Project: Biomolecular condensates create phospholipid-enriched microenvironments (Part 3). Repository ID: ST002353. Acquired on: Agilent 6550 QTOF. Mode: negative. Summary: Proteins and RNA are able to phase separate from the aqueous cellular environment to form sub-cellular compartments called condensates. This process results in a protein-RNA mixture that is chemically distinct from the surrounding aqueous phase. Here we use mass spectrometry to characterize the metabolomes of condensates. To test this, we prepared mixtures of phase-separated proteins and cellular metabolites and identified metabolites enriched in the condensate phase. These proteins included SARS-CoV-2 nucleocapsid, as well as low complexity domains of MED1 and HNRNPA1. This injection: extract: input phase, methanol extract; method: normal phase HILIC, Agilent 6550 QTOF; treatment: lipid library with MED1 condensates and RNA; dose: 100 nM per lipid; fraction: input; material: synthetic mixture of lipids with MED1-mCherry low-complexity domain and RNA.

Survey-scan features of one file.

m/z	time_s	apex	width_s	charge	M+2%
170.991	328	3.0e4	44	-	-
182.996	333	3.1e4	16	-	-
290.100	334	3.7e4	170	-	-
241.217	371	2.4e4	18	-	-
170.083	372	3.9e4	127	-	-
336.050	379	2.7e4	15	-	-
61.988	390	2.5e4	8	-	-
100.934	392	2.4e4	6	-	-
919.227	409	3.1e4	41	-	-
117.030	430	3.8e4	15	-	-
649.118	430	3.6e4	13	-	-
73.040	430	2.5e4	5	-	-
251.129	441	2.4e4	5	-	-
215.067	451	2.4e4	13	-	-
393.012	452	2.5e4	22	-	-
171.139	454	2.4e4	9	-	-
146.010	460	3.4e4	10	-	-
143.073	462	3.3e4	9	-	-
94.994	464	3.4e4	136	-	-
352.051	465	3.9e4	94	-	-
188.019	472	3.4e4	13	-	-
96.960	472	3.3e4	36	-	-
248.082	473	3.8e4	30	-	-
174.938	474	3.2e4	35	-	-
161.045	477	3.9e4	11	-	-
163.025	479	3.1e4	15	-	-
177.041	482	2.5e4	9	-	-
227.139	482	2.3e4	8	-	-
156.030	482	2.0e4	11	-	-
130.051	483	3.0e4	8	-	-
44.997	483	2.3e4	78	-	-
181.026	484	1.8e4	6	-	-
193.036	486	2.3e4	10	-	-
149.046	487	2.0e4	8	-	-
130.993	487	2.0e4	74	-	-
187.097	488	2.3e4	23	-	-
237.992	488	2.1e4	16	-	-
190.015	488	1.7e4	12	-	-
238.987	488	1.6e4	30	-	-
210.993	488	1.5e4	18	-	-
191.056	488	1.5e4	10	-	-
920.230	489	1.8e4	14	-	-
129.092	489	1.6e4	70	-	-
270.993	489	1.2e4	7	-	-
607.151	489	1.1e4	8	-	-
71.014	490	3.9e4	15	-	-
627.137	490	3.8e4	58	-	-
649.115	490	2.3e4	30	-	-
227.135	490	1.1e4	8	-	-
240.132	490	9.3e3	8	-	-
256.236	492	3.9e4	129	-	-
386.971	492	2.5e4	8	-	-
182.989	492	1.7e4	12	-	-
313.971	492	1.4e4	10	-	-
87.009	492	1.4e4	11	-	-
963.191	492	1.3e4	13	-	-
176.999	492	1.1e4	10	-	-
281.248	492	9.4e3	7	-	-
941.209	493	3.1e4	50	1	-
192.991	493	1.5e4	68	-	-
328.986	493	1.3e4	7	-	-
183.003	493	1.3e4	12	-	-
187.025	493	1.1e4	5	-	-
218.992	493	9.7e3	7	-	-
244.989	494	1.9e4	72	-	-
219.102	494	8.4e3	4	-	-
220.989	495	2.1e4	72	-	-
342.943	495	1.2e4	6	-	-
276.997	496	1.6e4	41	-	-
61.018	496	9.9e3	5	-	-
207.004	496	8.2e3	5	-	-
171.139	497	3.5e4	101	-	-
199.170	497	3.5e4	107	-	-
136.994	497	2.2e4	19	-	-
473.031	497	1.8e4	20	-	-
228.205	497	1.3e4	68	-	-
703.070	497	1.1e4	14	-	-
278.184	497	9.7e3	10	-	-
209.013	498	3.6e4	7	-	-
225.008	498	2.6e4	11	-	-
72.993	498	1.9e4	74	-	-
165.021	498	1.7e4	71	-	-
267.013	498	1.7e4	43	-	-
419.033	498	1.4e4	14	-	-
294.982	498	1.0e4	11	-	-
213.150	498	9.9e3	10	-	-
60.993	499	2.5e4	13	-	-
168.991	500	1.9e4	77	-	-
226.994	500	1.7e4	70	-	-
220.940	500	1.6e4	9	-	-
100.005	500	1.4e4	67	-	-
187.069	500	1.0e4	13	-	-
273.086	501	3.3e4	11	-	-
483.135	501	2.2e4	11	-	-
208.935	501	1.9e4	7	-	-
430.835	501	1.4e4	6	-	-
287.953	501	1.2e4	7	-	-
92.996	501	1.1e4	34	-	-
308.188	501	1.0e4	34	-	-
204.016	502	1.9e4	8	-	-
